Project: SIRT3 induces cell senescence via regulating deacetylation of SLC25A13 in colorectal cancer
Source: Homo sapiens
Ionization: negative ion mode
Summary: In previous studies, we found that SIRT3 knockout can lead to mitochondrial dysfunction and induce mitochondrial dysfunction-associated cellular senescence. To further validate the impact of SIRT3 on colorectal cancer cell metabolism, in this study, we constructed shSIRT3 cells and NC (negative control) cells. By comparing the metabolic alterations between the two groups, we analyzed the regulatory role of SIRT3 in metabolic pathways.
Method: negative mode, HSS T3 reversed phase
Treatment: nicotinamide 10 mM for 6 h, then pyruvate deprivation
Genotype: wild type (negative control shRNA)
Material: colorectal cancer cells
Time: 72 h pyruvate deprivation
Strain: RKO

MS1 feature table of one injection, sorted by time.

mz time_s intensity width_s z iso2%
240.9007 10 3.4e5 35 - -
122.0228 12 1.3e6 15 - -
116.9267 13 1.9e6 12 - -
338.8575 14 1.0e6 23 1 -
134.8632 14 4.6e5 24 - -
132.8660 15 8.6e5 21 - -
194.9227 15 7.9e5 29 - -
89.9238 15 4.8e5 28 - -
310.8633 15 3.6e5 21 - -
146.9215 15 2.9e5 30 - -
136.8613 15 2.5e5 25 - -
159.8850 15 2.1e5 21 - -
226.9077 16 3.8e5 29 - -
209.9174 17 4.0e5 28 - -
342.8530 17 1.8e5 26 - -
228.9032 17 1.6e5 27 - -
247.8911 17 1.5e5 30 - -
192.9272 18 1.9e6 30 - -
245.8935 18 9.1e5 30 - -
91.9193 18 1.7e5 29 - -
116.9267 19 2.0e6 19 - -
92.9271 19 2.9e5 30 - -
455.7848 20 2.7e5 26 - -
306.8578 20 2.3e5 35 - -
90.9316 21 7.8e5 30 - -
148.9372 21 2.0e5 28 - -
500.7825 21 1.9e5 26 - -
131.0331 23 7.8e5 12 - -
311.8506 24 3.4e5 26 - -
348.8578 25 4.2e5 27 - -
241.8915 25 2.3e5 35 - -
326.8449 26 2.8e5 24 - -
309.8550 27 9.0e5 27 - -
205.9343 27 4.6e5 30 - -
224.9199 28 9.5e5 29 - -
285.9073 28 1.6e5 26 - -
233.9454 29 1.9e5 25 - -
208.9339 29 1.9e5 32 - -
131.0331 30 8.0e5 7 - -
199.8034 31 7.0e5 17 - -
201.8004 31 1.7e5 14 - -
101.0225 33 1.7e6 7 - -
197.8063 33 1.5e6 17 - -
252.9150 34 1.3e6 30 - -
195.8092 34 1.1e6 18 - -
163.9396 34 1.6e5 27 - -
222.8284 35 4.6e5 20 - -
259.8764 35 3.9e5 24 - -
236.9285 35 3.3e5 30 - -
269.9053 35 2.7e5 24 - -
237.9289 35 1.7e5 30 - -
134.0453 36 1.6e6 11 - -
121.0276 36 1.6e6 43 - -
209.8323 36 4.8e5 26 - -
321.8977 38 7.3e5 4 1 42
242.8862 38 6.7e5 28 - -
292.8951 38 5.0e5 4 - -
214.8908 38 3.9e5 26 - -
421.8347 38 3.8e5 4 - -
338.8876 38 3.0e5 4 - -
265.8762 38 2.8e5 4 - -
159.8583 38 2.7e5 22 - -
189.8689 38 2.5e5 27 - -
423.8345 38 2.2e5 4 - -
244.8833 38 2.2e5 24 - -
450.8374 38 2.0e5 4 - -
466.8319 38 1.9e5 4 - -
267.8732 38 1.7e5 4 - -
452.8373 38 1.7e5 4 - -
389.8850 39 1.8e6 4 - -
262.9290 39 1.6e6 4 - -
156.9611 39 1.6e6 5 - -
148.9479 39 1.6e6 5 - -
264.9263 39 1.0e6 4 - -
150.9451 39 6.3e5 5 - -
131.9826 39 6.3e5 5 - -
308.9037 39 6.1e5 4 - -
200.9511 39 5.4e5 5 - -
276.9127 39 5.2e5 5 - -
128.9661 39 4.4e5 4 - -
294.8787 39 4.2e5 4 - -
317.9156 39 4.2e5 5 - -
203.0032 39 3.8e5 5 - -
162.8372 39 3.8e5 5 - -
194.9548 39 3.6e5 4 - -
120.9529 39 2.8e5 5 - -
273.9098 39 2.7e5 4 - -
147.9720 39 2.2e5 4 - -
165.9381 39 2.2e5 4 - -
296.8757 39 2.0e5 4 - -
244.9627 40 1.4e6 4 1 -
102.9868 40 1.0e6 5 1 25
114.9866 40 8.1e5 5 - -
276.9527 40 5.5e5 4 - -
458.8678 40 3.1e5 4 - -
173.9245 40 2.1e5 5 - -
101.0225 41 1.7e6 12 - -
146.9641 41 1.3e6 5 - -
131.0331 41 8.7e5 11 - -
258.9147 41 6.1e5 6 - -
